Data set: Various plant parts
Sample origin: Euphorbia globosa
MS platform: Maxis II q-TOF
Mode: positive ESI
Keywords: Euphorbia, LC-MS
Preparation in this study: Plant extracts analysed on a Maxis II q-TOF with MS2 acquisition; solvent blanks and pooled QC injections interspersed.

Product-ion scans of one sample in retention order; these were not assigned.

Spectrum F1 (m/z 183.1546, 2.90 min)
m/e: 72.0787 72.0940 72.9363 74.9517 88.9326 90.9513 97.9704 97.9870 99.0268 105.0382 106.9436 111.9470 112.9546 113.9623 118.9425 125.9489 130.9680 131.9755 136.9503 141.9584 142.9634 145.9499 146.8206 148.9746 149.0401 156.1400 157.1416 159.9725 160.9747 165.0891 166.1149
Intensity: 0.29 0.17 0.04 0.04 0.08 0.07 0.14 0.03 0.02 0.05 0.04 0.05 0.06 0.31 0.07 0.04 0.08 0.18 0.05 0.84 0.04 0.05 0.04 0.03 0.04 1.00 0.17 0.42 0.06 0.03 0.07

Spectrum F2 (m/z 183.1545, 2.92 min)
m/e: 72.0803 72.9424 84.9581 85.0461 85.0688 90.9493 95.0924 97.9679 97.9929 104.9954 109.1016 113.0665 113.0856 113.8521 113.9646 116.9405 123.0763 124.0928 124.9580 125.9644 129.8447 129.9580 130.9671 131.9768 140.0711 141.9571 142.0852 142.1421 147.0759 152.0351 156.1388 157.1389 159.9671 160.9908 177.9742
Intensity: 0.34 0.11 0.03 0.02 0.06 0.03 0.02 0.16 0.04 0.03 0.04 0.03 0.03 0.03 0.11 0.05 0.04 0.03 0.04 0.03 0.03 0.03 0.06 0.10 0.03 0.24 0.04 0.03 0.03 0.03 1.00 0.06 0.37 0.04 0.03

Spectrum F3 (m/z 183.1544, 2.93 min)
m/e: 72.0791 72.9362 84.0808 88.9264 89.9416 97.9679 99.9491 100.0739 100.9429 106.9423 108.9572 112.9545 113.9603 113.9772 115.9809 118.9411 125.0312 128.9379 130.9626 131.9750 136.9478 141.9249 141.9577 142.9608 148.9787 149.0108 156.1372 157.1437 159.9673 165.0684 165.0949 166.1275 183.1515
Intensity: 0.22 0.04 0.04 0.04 0.04 0.10 0.06 0.03 0.02 0.05 0.03 0.02 0.18 0.03 0.03 0.04 0.03 0.03 0.06 0.13 0.02 0.06 0.56 0.02 0.06 0.03 1.00 0.04 0.42 0.03 0.04 0.04 0.31

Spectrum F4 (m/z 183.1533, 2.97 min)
m/e: 72.0792 72.9448 73.9432 85.0627 89.9285 90.9494 97.9678 106.9395 108.9553 110.1037 112.9497 113.9611 117.9526 118.9391 123.0830 124.0841 125.0714 129.0713 130.9675 131.9763 132.9759 136.9573 137.0938 141.9566 148.9808 149.9808 156.1381 157.1435 159.9689 165.1121 165.1581 167.1465 177.9823
Intensity: 0.41 0.03 0.02 0.02 0.02 0.03 0.14 0.02 0.05 0.02 0.06 0.07 0.02 0.03 0.03 0.04 0.03 0.04 0.07 0.07 0.02 0.03 0.04 0.59 0.04 0.04 1.00 0.03 0.31 0.04 0.03 0.04 0.02

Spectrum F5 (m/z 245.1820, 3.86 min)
m/e: 71.0840 81.0732 101.0608 103.0228 109.0631 115.0359 121.9651 133.0544 134.1129 135.0839 135.1163 136.9874 137.0875 146.9819 150.1368 167.0718 169.1001 181.9852 183.1321 185.0439 211.1311 222.9112 226.1795 227.2205 231.9706 232.0281
Intensity: 0.12 0.18 0.15 0.10 0.12 1.00 0.10 0.45 0.14 0.07 0.09 0.12 0.14 0.07 0.11 0.09 0.11 0.11 0.08 0.25 0.08 0.09 0.18 0.06 0.13 0.12

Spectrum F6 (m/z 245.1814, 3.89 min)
m/e: 101.0561 113.1300 115.0416 133.0500 156.0691 159.9749 175.1085 184.9037 185.9486 186.0028 186.9692 187.8864 191.1869 202.9933 211.1310 226.1759 227.2025 229.1393 229.1806 240.7752
Intensity: 0.22 0.13 1.00 0.64 0.07 0.14 0.15 0.11 0.08 0.12 0.13 0.14 0.14 0.11 0.09 0.14 0.20 0.10 0.19 0.07

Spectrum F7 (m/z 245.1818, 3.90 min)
m/e: 71.0855 99.0446 115.0388 116.9442 119.0822 133.0508 144.9812 155.1030 169.0820 170.0864 172.1225 175.1453 187.1786 195.0655 201.0466 201.0719 205.0035 209.1226 209.1542 211.1368 221.9743 222.0158 225.7606 226.1819 227.1243 233.0193
Intensity: 0.21 0.10 1.00 0.05 0.07 0.51 0.05 0.15 0.10 0.06 0.03 0.04 0.06 0.08 0.10 0.07 0.07 0.07 0.06 0.08 0.10 0.05 0.08 0.09 0.18 0.08

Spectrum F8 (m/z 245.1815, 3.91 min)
m/e: 73.0433 110.0536 113.0644 115.0381 116.0466 131.9782 133.0491 135.0123 145.0003 153.0122 167.0744 173.1176 173.1358 191.1099 191.1484 192.9114 204.9921 212.0361 220.8650 222.0424 226.1460 231.0692
Intensity: 0.12 0.13 0.08 1.00 0.23 0.09 0.26 0.08 0.12 0.09 0.13 0.10 0.09 0.12 0.06 0.11 0.06 0.13 0.05 0.08 0.08 0.07

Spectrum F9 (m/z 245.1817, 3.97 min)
m/e: 73.0263 115.0382 132.9689 133.0523 147.1193 151.1124 155.1021 156.1411 170.0864 173.1228 193.1213 199.1653 221.9861 222.0128 222.9527 227.1246 229.1032 229.1513 229.1784
Intensity: 0.19 1.00 0.18 0.28 0.06 0.09 0.09 0.08 0.07 0.06 0.07 0.06 0.09 0.10 0.04 0.05 0.05 0.05 0.06

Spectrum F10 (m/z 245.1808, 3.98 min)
m/e: 71.0857 109.1088 112.0142 115.0390 133.0443 134.0576 150.0975 155.1070 155.1268 160.0880 167.1360 178.1041 179.9954 187.0861 195.0043 210.1068 218.1349 223.0269 226.1759 228.1833 245.1783
Intensity: 0.15 0.13 0.08 1.00 0.30 0.15 0.09 0.07 0.07 0.11 0.06 0.09 0.10 0.09 0.06 0.15 0.09 0.11 0.05 0.07 0.17

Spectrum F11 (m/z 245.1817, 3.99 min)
m/e: 73.0381 73.9482 87.0968 95.0845 101.0627 115.0393 116.0387 123.1158 133.0480 134.0506 135.9006 155.1065 155.1316 175.1530 184.9092 185.0793 195.0029 198.9884 205.1542 211.1250 221.8615 226.1757 227.2263 229.1451
Intensity: 0.16 0.14 0.11 0.14 0.08 1.00 0.10 0.11 0.33 0.10 0.07 0.29 0.09 0.08 0.13 0.09 0.16 0.21 0.11 0.11 0.14 0.09 0.08 0.05

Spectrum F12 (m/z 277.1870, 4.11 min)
m/e: 91.0523 105.0689 117.0754 125.0647 149.0213 159.1135 161.0943 162.0967 165.0583 167.0295 171.0642 171.1458 173.1322 175.1137 177.0905 179.1072 182.8416 183.1183 184.1233 191.0869 201.1260 203.1032 213.1497 217.1642 218.1645 221.1156 222.1194 233.1278 235.1709 235.1993 236.1687 237.2777 248.8631 259.1796 261.1453 273.7391
Intensity: 0.09 0.14 0.06 0.06 0.27 0.18 0.29 0.08 0.04 0.07 0.07 0.05 0.08 0.09 0.16 0.10 0.04 0.08 0.05 0.10 0.08 0.13 0.07 0.06 0.05 0.52 0.06 0.28 1.00 0.11 0.10 0.04 0.05 0.09 0.08 0.05

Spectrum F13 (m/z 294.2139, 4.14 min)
m/e: 159.0895 161.0961 162.0996 175.1100 183.1172 201.1259 203.1072 204.1112 217.1569 221.1185 222.1200 235.1707 237.1114 238.1447 277.1780 277.2116
Intensity: 0.02 1.00 0.10 0.05 0.03 0.03 0.52 0.08 0.03 0.26 0.03 0.04 0.09 0.04 0.30 0.04

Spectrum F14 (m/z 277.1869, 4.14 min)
m/e: 86.9597 97.0663 97.9910 105.0749 117.0303 119.0844 131.0874 141.0894 145.1005 148.8751 149.0260 155.0824 157.0966 158.0298 159.0787 159.1156 161.0956 162.1063 177.0897 183.1136 185.9460 199.1234 201.1059 201.1286 203.1037 204.1448 209.1371 219.0226 221.1168 231.1705 233.1333 233.1820 235.1704 236.1778 241.1519 260.1673
Intensity: 0.05 0.08 0.06 0.06 0.05 0.05 0.20 0.05 0.06 0.06 0.19 0.05 0.05 0.05 0.15 0.41 0.35 0.17 0.05 0.22 0.05 0.06 0.13 0.24 0.08 0.08 0.05 0.06 0.84 0.11 0.23 0.14 1.00 0.13 0.05 0.06

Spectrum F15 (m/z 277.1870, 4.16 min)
m/e: 91.0524 105.0667 115.0815 117.0671 131.0925 147.0856 149.0258 155.0932 157.1015 159.0810 159.1172 161.0930 162.0964 163.1104 165.0532 169.0846 173.1347 177.0889 178.1016 179.1073 181.1709 183.0110 183.1167 191.0825 195.1183 201.1305 203.1067 209.7670 219.1353 221.1149 221.1547 230.9454 233.1319 234.1830 235.1698 236.1705
Intensity: 0.06 0.05 0.05 0.20 0.12 0.05 0.23 0.09 0.09 0.05 0.22 0.41 0.08 0.06 0.04 0.05 0.15 0.23 0.04 0.23 0.06 0.07 0.30 0.09 0.05 0.30 0.23 0.05 0.11 0.84 0.05 0.05 0.27 0.05 1.00 0.32

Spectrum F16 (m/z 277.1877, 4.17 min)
m/e: 84.0840 117.0685 131.0869 133.0698 133.1019 147.0831 149.0238 149.0528 153.1005 155.0897 159.0776 159.1165 161.0946 162.1003 163.0722 165.0725 170.1331 171.1110 171.1406 173.1315 179.1086 180.1101 183.1178 183.2181 184.1168 189.1337 191.0879 201.1245 203.1099 217.1539 218.0615 221.1164 221.1487 233.1321 235.1689 236.1708
Intensity: 0.08 0.06 0.06 0.05 0.07 0.05 0.11 0.08 0.05 0.05 0.10 0.11 0.23 0.06 0.05 0.06 0.05 0.06 0.05 0.11 0.09 0.07 0.22 0.05 0.09 0.05 0.05 0.08 0.13 0.06 0.05 1.00 0.05 0.16 1.00 0.20

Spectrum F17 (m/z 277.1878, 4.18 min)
m/e: 82.1021 83.0215 91.0556 97.1054 100.9609 105.0684 117.0695 145.1057 149.0281 152.1136 159.0773 159.1211 161.0966 162.0949 171.8044 173.1333 177.0910 179.1065 183.1152 184.1315 188.1099 191.0907 201.1262 217.1705 221.1150 221.1383 222.1208 224.9161 233.1391 235.1699 235.2059 236.0118 236.1711 255.0076 259.2253 268.8931
Intensity: 0.06 0.06 0.17 0.08 0.08 0.09 0.29 0.08 0.20 0.06 0.12 0.10 0.57 0.09 0.05 0.05 0.15 0.16 0.21 0.05 0.06 0.05 0.14 0.08 1.00 0.24 0.25 0.06 0.29 0.95 0.10 0.07 0.27 0.08 0.07 0.05

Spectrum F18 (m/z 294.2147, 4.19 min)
m/e: 105.0678 131.0851 159.1184 161.0965 162.1019 171.1151 175.1111 203.1064 204.1109 209.1194 217.1569 221.1168 237.1118 238.1442 277.1819 278.1818
Intensity: 0.04 0.02 0.04 1.00 0.10 0.02 0.04 0.46 0.09 0.03 0.04 0.26 0.06 0.05 0.25 0.06

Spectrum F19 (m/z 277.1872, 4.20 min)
m/e: 72.0713 91.0517 91.0764 100.0840 105.0117 105.0667 117.0692 137.0604 140.0759 145.0674 149.0252 156.8400 157.0541 159.0786 159.1163 161.0987 161.1437 162.1014 165.0635 168.0909 173.1337 177.0891 177.9451 179.1050 193.1214 201.1282 201.1650 203.1059 221.1171 222.1238 233.1356 234.9503 235.1707 235.2063 236.1742 259.1703
Intensity: 0.04 0.05 0.04 0.04 0.05 0.04 0.07 0.11 0.04 0.04 0.12 0.03 0.03 0.07 0.50 0.23 0.05 0.06 0.04 0.04 0.14 0.06 0.04 0.11 0.05 0.14 0.03 0.11 0.56 0.14 0.09 0.04 1.00 0.10 0.19 0.08

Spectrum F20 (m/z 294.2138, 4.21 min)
m/e: 105.0702 131.0852 143.0845 159.0831 161.0965 162.0998 171.1151 175.1142 203.1071 204.1126 217.1590 221.1175 222.1227 235.1678 237.1123 238.1438 277.1810 278.1860
Intensity: 0.04 0.04 0.02 0.02 1.00 0.11 0.02 0.06 0.63 0.09 0.04 0.30 0.03 0.02 0.07 0.03 0.31 0.03

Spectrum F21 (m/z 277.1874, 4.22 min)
m/e: 80.9497 91.0534 105.0721 114.0621 117.0733 133.0995 144.0872 149.0209 149.0957 159.0815 159.1179 161.0022 161.0972 162.1017 165.0709 173.1316 177.0908 179.1097 183.1191 184.1193 185.1145 197.9718 201.1303 203.1073 203.1817 204.0925 206.2176 216.9268 217.1530 221.1190 230.9935 232.9190 233.1276 235.1698 236.1745 259.1611
Intensity: 0.06 0.07 0.07 0.04 0.11 0.04 0.04 0.10 0.04 0.10 0.13 0.05 0.17 0.06 0.05 0.14 0.16 0.12 0.14 0.09 0.04 0.04 0.10 0.14 0.08 0.07 0.04 0.04 0.11 0.95 0.04 0.04 0.19 1.00 0.12 0.04

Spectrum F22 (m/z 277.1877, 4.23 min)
m/e: 71.0873 91.0536 105.0686 106.0735 107.0935 111.0462 113.0136 117.0689 129.0597 147.0806 148.8239 149.0252 159.0829 159.1189 159.8263 161.0951 168.0958 175.1135 177.0938 177.1290 178.1040 179.1080 181.1184 183.1173 191.0822 201.1281 203.1107 205.0975 205.8380 217.1589 221.1159 222.1202 233.1371 233.1677 235.1714 236.1685
Intensity: 0.04 0.06 0.08 0.04 0.04 0.05 0.04 0.07 0.05 0.07 0.04 0.25 0.16 0.24 0.04 0.31 0.04 0.04 0.23 0.04 0.05 0.13 0.07 0.25 0.07 0.14 0.14 0.05 0.04 0.10 1.00 0.25 0.14 0.04 0.95 0.29

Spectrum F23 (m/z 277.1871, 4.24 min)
m/e: 75.0498 80.9461 105.0709 117.0708 131.0825 133.1006 145.1125 147.0807 149.0257 154.1108 155.0829 159.0793 159.1170 161.0957 165.0582 173.1304 177.0892 179.1077 183.1170 191.0844 191.0939 191.1025 201.1272 201.7828 203.1070 204.1093 221.0866 221.1189 222.1227 226.1369 233.1337 235.1700 240.0754 253.8792 254.1834 274.8847
Intensity: 0.04 0.04 0.14 0.11 0.11 0.06 0.04 0.05 0.20 0.04 0.06 0.17 0.16 0.39 0.04 0.04 0.25 0.09 0.11 0.06 0.10 0.06 0.08 0.04 0.17 0.05 0.04 1.00 0.22 0.04 0.17 0.91 0.04 0.05 0.04 0.05

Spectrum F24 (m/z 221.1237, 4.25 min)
m/e: 161.0969 162.0982 175.1116 179.1059 203.1100
Intensity: 1.00 0.11 0.06 0.02 0.08

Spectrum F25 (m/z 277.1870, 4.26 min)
m/e: 72.0105 80.9479 105.0689 115.0545 117.0650 119.0843 122.0682 131.0845 148.9755 149.0231 159.0792 159.1204 159.1636 160.1080 161.0989 162.1013 173.0207 173.0913 175.1149 177.0910 179.1096 183.1154 185.1145 191.1153 201.1255 202.1359 203.1084 217.1581 221.1167 221.1684 222.1227 230.1573 233.1317 235.1690 236.1693 259.1638
Intensity: 0.03 0.04 0.06 0.06 0.07 0.06 0.04 0.05 0.05 0.15 0.09 0.13 0.04 0.07 0.38 0.07 0.04 0.03 0.04 0.18 0.11 0.18 0.03 0.04 0.07 0.03 0.15 0.12 0.96 0.04 0.10 0.03 0.15 1.00 0.15 0.10

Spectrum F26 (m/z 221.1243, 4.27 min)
m/e: 161.0959 162.0992 175.1143 203.1080
Intensity: 1.00 0.12 0.07 0.10

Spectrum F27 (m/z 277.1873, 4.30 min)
m/e: 72.0780 80.9533 83.0215 117.0718 131.0830 136.9959 147.0797 149.0202 154.9536 155.0828 159.0848 159.1176 160.1165 161.0955 173.1343 177.0922 178.1042 178.8956 179.0845 179.1038 183.1149 191.1100 193.1213 201.1257 203.1054 204.1139 205.0888 215.2409 217.1619 221.1181 222.1230 233.1343 233.1778 235.1694 236.1724 259.1694
Intensity: 0.03 0.03 0.02 0.04 0.04 0.04 0.04 0.08 0.03 0.05 0.05 0.12 0.04 0.38 0.06 0.12 0.03 0.03 0.05 0.09 0.17 0.03 0.03 0.14 0.03 0.04 0.03 0.03 0.06 0.86 0.10 0.13 0.03 1.00 0.20 0.05

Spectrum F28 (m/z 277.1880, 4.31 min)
m/e: 105.0748 117.0718 130.9684 147.0726 147.1049 149.0202 152.0131 155.0819 159.0799 159.1146 160.1222 161.0969 162.0986 165.0597 173.1314 177.0912 177.1251 179.1029 183.1218 191.1033 200.9198 201.1270 214.1661 221.1184 222.1214 222.1536 225.1218 233.1327 233.1678 235.1697 236.1737 236.2175 240.8585 251.0745 259.1706 268.9355
Intensity: 0.09 0.12 0.05 0.06 0.07 0.09 0.05 0.06 0.06 0.27 0.06 0.49 0.11 0.07 0.10 0.23 0.07 0.12 0.17 0.10 0.05 0.05 0.05 0.89 0.21 0.06 0.05 0.31 0.09 1.00 0.23 0.07 0.05 0.05 0.06 0.05

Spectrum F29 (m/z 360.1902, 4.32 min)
m/e: 105.0335 163.0756 164.0780 299.1636
Intensity: 0.11 1.00 0.13 0.03

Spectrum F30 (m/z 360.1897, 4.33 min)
m/e: 105.0329 163.0762 164.0789
Intensity: 0.12 1.00 0.14

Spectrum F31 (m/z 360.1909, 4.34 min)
m/e: 105.0334 163.0767 164.0789
Intensity: 0.12 1.00 0.11

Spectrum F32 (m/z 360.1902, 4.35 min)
m/e: 105.0326 163.0762 164.0797
Intensity: 0.12 1.00 0.12

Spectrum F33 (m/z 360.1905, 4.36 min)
m/e: 105.0327 163.0758 164.0797
Intensity: 0.13 1.00 0.11

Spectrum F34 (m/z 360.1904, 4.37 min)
m/e: 105.0333 163.0758 164.0792
Intensity: 0.12 1.00 0.11

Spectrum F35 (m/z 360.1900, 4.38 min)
m/e: 105.0330 163.0757 164.0780
Intensity: 0.13 1.00 0.11

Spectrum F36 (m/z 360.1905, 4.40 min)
m/e: 105.0325 163.0760 164.0792
Intensity: 0.12 1.00 0.10

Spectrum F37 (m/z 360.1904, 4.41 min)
m/e: 105.0335 163.0756 164.0798
Intensity: 0.13 1.00 0.11

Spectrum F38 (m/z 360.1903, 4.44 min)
m/e: 105.0336 163.0758 164.0786
Intensity: 0.12 1.00 0.12

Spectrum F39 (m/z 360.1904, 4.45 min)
m/e: 105.0326 163.0758 164.0793
Intensity: 0.11 1.00 0.13

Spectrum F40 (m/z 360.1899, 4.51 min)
m/e: 105.0329 163.0757 164.0793
Intensity: 0.11 1.00 0.12
